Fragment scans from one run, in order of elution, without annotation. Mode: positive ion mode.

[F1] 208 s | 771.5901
strong [over 50%]: 771.593 | medium [10 to 50%]: 72.080 658.508 | weak [up to 10%]: 99.078 140.063 170.113 171.145 186.149 231.167 253.155 513.430 515.412 517.475 559.442 560.441 612.500 614.487 657.514 659.514 660.508 660.534 727.571

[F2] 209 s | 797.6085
strong [over 50%]: 797.615 | weak [up to 10%]: 264.173 539.463 684.516 684.544 753.594 792.940

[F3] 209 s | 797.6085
strong [over 50%]: 797.613 | weak [up to 10%]: 457.378 486.407 584.477 585.454 684.525

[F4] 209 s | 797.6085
strong [over 50%]: 797.616 | medium [10 to 50%]: 684.525 | weak [up to 10%]: 101.098 177.093 252.276 265.158 346.245 352.218 378.227 511.415 539.440 566.463 585.461 586.456 638.508 639.524 666.679 667.500 685.515 685.551 686.542 753.576

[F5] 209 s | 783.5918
strong [over 50%]: 783.593 | weak [up to 10%]: 175.095 233.161 493.145 510.927 559.477 754.436

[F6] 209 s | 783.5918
strong [over 50%]: 783.598 | weak [up to 10%]: 72.079 88.083 104.994 117.095 222.105 312.242 330.232 378.208 505.343 523.272 527.272 557.462 571.451 663.423 670.520 671.348 717.445 718.456 719.355 751.488 765.563

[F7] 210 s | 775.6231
strong [over 50%]: 775.624 | medium [10 to 50%]: 72.080 231.177 330.234 545.467 546.483 662.544 | weak [up to 10%]: 199.149 239.787 282.188 503.423 532.463 547.475 559.479 563.454 577.494 635.543 644.521 663.553 772.313 773.111 773.431

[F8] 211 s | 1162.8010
strong [over 50%]: 1162.807 | weak [up to 10%]: 387.282 637.332 1155.105

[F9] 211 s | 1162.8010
strong [over 50%]: 1162.805 | weak [up to 10%]: 387.180 656.519 661.377 742.170 753.645 815.698 921.477 1015.731 1118.800 1156.927 1157.245 1157.281

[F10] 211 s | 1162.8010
strong [over 50%]: 1162.805 | weak [up to 10%]: 57.032 101.092 105.066 135.002 144.096 323.044 379.196 448.211 496.741 578.323 594.329 622.296 655.123 684.364 685.640 732.462 838.481 878.477 909.478 916.665 1049.765

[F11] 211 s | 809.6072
strong [over 50%]: 809.610 | weak [up to 10%]: 417.242 551.440 597.457 603.063 646.397 697.548 719.475 771.834 804.722 805.632 806.638 807.864

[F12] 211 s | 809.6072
strong [over 50%]: 809.611 | weak [up to 10%]: 87.041 233.109 330.227 551.461 583.474 615.043 667.500 672.550 696.512 700.563 730.498 746.547 805.046

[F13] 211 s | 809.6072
strong [over 50%]: 809.610 | medium [10 to 50%]: 696.520 698.546 | weak [up to 10%]: 305.169 309.777 484.412 553.459 578.457 585.463 597.456 598.457 650.519 651.515 652.540 656.763 678.561 679.508 697.530 697.607 699.543 765.580 767.609

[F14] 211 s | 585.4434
strong [over 50%]: 585.450 | weak [up to 10%]: 179.074 180.120 403.420 582.238

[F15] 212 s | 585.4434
strong [over 50%]: 211.136 286.240 | medium [10 to 50%]: 165.013 215.793 248.092 310.990 311.288 519.789 568.501 582.130

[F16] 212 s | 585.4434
strong [over 50%]: 585.441 | medium [10 to 50%]: 80.008 130.854 333.157 503.361 570.460 | weak [up to 10%]: 107.085 279.169

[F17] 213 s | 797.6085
strong [over 50%]: 797.611 | weak [up to 10%]: 224.102 231.159 585.480

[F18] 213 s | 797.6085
strong [over 50%]: 797.608 | weak [up to 10%]: 59.049 101.096 524.363 621.416 638.501 639.518 640.523 652.513 666.544 684.526 688.567 698.540 792.759

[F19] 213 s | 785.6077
strong [over 50%]: 785.614 | weak [up to 10%]: 199.141 330.236 559.482 573.449 672.529 673.514 676.557 783.605

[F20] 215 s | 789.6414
strong [over 50%]: 789.645 | medium [10 to 50%]: 72.081 559.483 560.487 | weak [up to 10%]: 73.088 171.147 171.160 199.145 231.170 232.172 245.181 286.245 330.237 368.246 531.498 561.492 561.609 658.535 676.560 677.566 678.563 690.570

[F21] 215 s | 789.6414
strong [over 50%]: 72.080 559.481 | medium [10 to 50%]: 199.147 231.168 232.172 330.240 460.418 560.482 561.484 676.560 677.562 789.647 | weak [up to 10%]: 350.269 414.276 478.411 576.520 577.506 591.498 658.544 678.557 761.647 762.687

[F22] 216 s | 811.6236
strong [over 50%]: 811.630 | weak [up to 10%]: 231.171 303.029 500.392 552.280 585.496 586.310 674.574 684.563 698.543 702.593 806.538 807.665

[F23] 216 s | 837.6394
strong [over 50%]: 837.646 | weak [up to 10%]: 378.201 679.542 705.159 724.552

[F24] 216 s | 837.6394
strong [over 50%]: 837.644 | weak [up to 10%]: 116.076 158.958 353.167 458.428 526.426 527.425 579.505 607.489 625.493 678.548 679.554 680.537 705.548 706.540 724.571 725.564 726.595 793.602 808.837 819.622 834.597

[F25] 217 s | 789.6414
strong [over 50%]: 72.080 231.172 559.480 560.476 676.566 677.555 | medium [10 to 50%]: 87.038 186.163 199.143 206.137 232.165 284.239 330.237 331.255 460.406 478.417 503.112 531.486 536.349 577.482 592.506 789.639

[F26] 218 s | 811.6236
strong [over 50%]: 811.630 | weak [up to 10%]: 117.958 264.745 378.207 506.206 589.914 654.503 700.543 769.452 806.649

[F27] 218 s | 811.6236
strong [over 50%]: 811.628 | weak [up to 10%]: 177.099 388.228 500.400 599.470 697.553 698.533 718.457 806.867 808.198

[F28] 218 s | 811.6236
strong [over 50%]: 811.625 | medium [10 to 50%]: 698.546 | weak [up to 10%]: 72.080 333.178 417.236 500.609 531.419 553.456 553.500 599.479 600.267 600.466 652.525 653.533 677.593 680.562 699.544 699.583 700.565 701.550 767.616 808.922

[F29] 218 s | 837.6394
strong [over 50%]: 837.642 | weak [up to 10%]: 95.013 163.091 311.283 526.464 752.247 832.391

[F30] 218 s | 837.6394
strong [over 50%]: 837.636 | weak [up to 10%]: 351.797 430.909 460.378 499.109 551.515 571.444 625.499 634.866 724.558 733.483 792.654 821.683

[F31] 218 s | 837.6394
strong [over 50%]: 837.640 | medium [10 to 50%]: 724.555 | weak [up to 10%]: 71.083 87.047 107.964 158.961 311.294 352.212 423.354 482.427 521.336 526.408 580.480 625.484 706.528 724.594 725.587 726.576 766.508 794.615 819.607 832.252

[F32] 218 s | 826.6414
strong [over 50%]: 826.647 | medium [10 to 50%]: 713.558 | weak [up to 10%]: 107.007 155.119 188.032 213.163 554.464 555.449 568.490 571.374 600.484 613.501 614.520 615.515 667.552 696.542 700.525 712.553 714.556 714.606 715.572 722.605

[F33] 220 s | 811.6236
strong [over 50%]: 811.628 | weak [up to 10%]: 544.313 672.477 698.554 699.559 702.457 714.347 729.061 795.792

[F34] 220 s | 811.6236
strong [over 50%]: 811.628 | weak [up to 10%]: 200.121 205.095 309.273 353.225 383.311 531.046 581.470 599.568 600.485 652.515 668.985 698.549 699.536 747.579 806.436 806.558 806.681

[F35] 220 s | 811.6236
strong [over 50%]: 811.626 | medium [10 to 50%]: 698.542 | weak [up to 10%]: 57.034 110.022 118.100 219.146 223.110 253.139 466.415 482.386 502.303 553.478 578.508 599.473 599.681 652.537 653.538 699.554 711.568 766.624 767.587 794.620

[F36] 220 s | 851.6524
strong [over 50%]: 851.661 | weak [up to 10%]: 142.898 535.356 620.536 639.510 692.568 738.597 756.100 807.591 846.588 847.383 847.725 848.642

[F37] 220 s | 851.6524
strong [over 50%]: 851.656 | weak [up to 10%]: 67.997 192.062 214.122 352.214 372.108 375.037 396.096 540.256 541.429 579.521 625.569 676.564 739.590 746.662 793.249

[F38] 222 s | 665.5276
strong [over 50%]: 665.532 | weak [up to 10%]: 105.068

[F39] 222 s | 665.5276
strong [over 50%]: 665.533 | weak [up to 10%]: 59.047 59.057 62.979 67.052 91.053 115.084 207.137 235.135 296.265 312.290 324.257 341.024 381.283 410.277 438.312 647.534 659.314 661.332 661.911 662.097 662.239

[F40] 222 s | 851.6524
strong [over 50%]: 851.659 | weak [up to 10%]: 378.231 511.224 743.423 835.114 847.664 849.301

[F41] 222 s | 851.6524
strong [over 50%]: 851.658 | weak [up to 10%]: 196.129 206.872 219.138 284.278 353.225 572.335 625.516 639.498 659.377 688.968 692.557 738.587 749.055 784.596 806.644 837.997 847.030 849.247

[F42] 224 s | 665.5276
strong [over 50%]: 665.536 | weak [up to 10%]: 354.123 653.035

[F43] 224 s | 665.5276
strong [over 50%]: 665.535 | weak [up to 10%]: 464.173 609.390 661.786

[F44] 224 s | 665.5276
strong [over 50%]: 665.532 | weak [up to 10%]: 57.072 62.985 154.119 196.116 283.265 311.289 326.267 407.883 409.293 410.168 440.222 496.261 497.275 553.330 620.501 647.525

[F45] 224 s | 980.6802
strong [over 50%]: 980.684 | medium [10 to 50%]: 695.417 | weak [up to 10%]: 696.414 698.366 714.420 976.499

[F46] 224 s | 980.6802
strong [over 50%]: 980.689 | medium [10 to 50%]: 140.069 695.400 696.427 | weak [up to 10%]: 160.917 321.103 398.356 697.416 711.384 847.535

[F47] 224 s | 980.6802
strong [over 50%]: 695.411 696.415 | medium [10 to 50%]: 198.104 639.562 697.409 699.408 824.533 980.675 | weak [up to 10%]: 302.185 517.375 705.129 711.343 914.664

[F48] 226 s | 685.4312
strong [over 50%]: 685.437 | weak [up to 10%]: 685.741

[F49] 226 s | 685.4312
strong [over 50%]: 685.437 | weak [up to 10%]: 494.985

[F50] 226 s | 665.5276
strong [over 50%]: 665.534 | weak [up to 10%]: 497.257 553.354 553.410 554.355 609.393 661.951 662.061 663.633

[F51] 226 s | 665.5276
strong [over 50%]: 552.324 553.325 609.395 | medium [10 to 50%]: 145.051 311.299 329.069 358.253 439.201 553.356 608.389 610.396

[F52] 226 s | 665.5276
strong [over 50%]: 497.267 665.526 | medium [10 to 50%]: 57.068 384.142 386.366 440.199 441.205 496.266 498.267 553.329 554.328 | weak [up to 10%]: 441.243 496.858 497.970 661.581

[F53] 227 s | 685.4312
strong [over 50%]: 685.438 | weak [up to 10%]: 684.407 685.655

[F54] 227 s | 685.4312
strong [over 50%]: 685.436 | weak [up to 10%]: 684.990 685.614

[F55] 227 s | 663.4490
strong [over 50%]: 495.264 | medium [10 to 50%]: 57.070 383.141 439.203 440.207 496.268 551.322 | weak [up to 10%]: 327.076 384.140 441.210 497.266 552.329 553.331

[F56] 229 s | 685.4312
strong [over 50%]: 685.438

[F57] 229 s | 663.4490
strong [over 50%]: 439.202 495.265 | medium [10 to 50%]: 57.070 327.080 383.138 440.205 496.268 551.323 | weak [up to 10%]: 58.073 328.080 497.277 552.331 553.334

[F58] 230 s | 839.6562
strong [over 50%]: 839.662 | weak [up to 10%]: 585.454 838.156

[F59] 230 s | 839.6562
strong [over 50%]: 839.660 | weak [up to 10%]: 72.078 552.501 581.480 591.499 726.569 727.576 797.343 821.634

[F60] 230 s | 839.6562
strong [over 50%]: 839.659 | medium [10 to 50%]: 726.575 | weak [up to 10%]: 115.074 193.129 253.152 313.277 528.430 581.501 583.490 599.455 608.508 627.499 628.506 680.559 680.623 682.577 726.487 726.633 727.561 727.594 795.634 835.537

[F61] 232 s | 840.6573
strong [over 50%]: 840.664 | weak [up to 10%]: 345.207 470.816 537.475 551.500 582.493 628.492 681.572 754.648 837.260

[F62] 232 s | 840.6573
strong [over 50%]: 840.660 | weak [up to 10%]: 146.998 225.029 235.873 260.171 273.183 287.154 330.235 515.463 551.519 569.487 571.427 585.447 628.503 628.546 665.554 723.609 727.578 836.457

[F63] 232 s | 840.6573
strong [over 50%]: 840.659 | medium [10 to 50%]: 273.192 727.587 | weak [up to 10%]: 72.078 104.992 109.103 231.175 237.224 285.284 337.083 536.333 557.322 585.347 627.507 630.563 667.585 681.628 707.625 709.542 728.580 836.447 836.607

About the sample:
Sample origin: Antarctic bacteria
MS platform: Agilent QTOF
Sample: treatment: sodium nitroprusside (SNP); medium: R2YE
Title: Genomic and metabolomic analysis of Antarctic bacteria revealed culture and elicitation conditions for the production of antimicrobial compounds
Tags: Metabolome, Antarctic, Bacteria
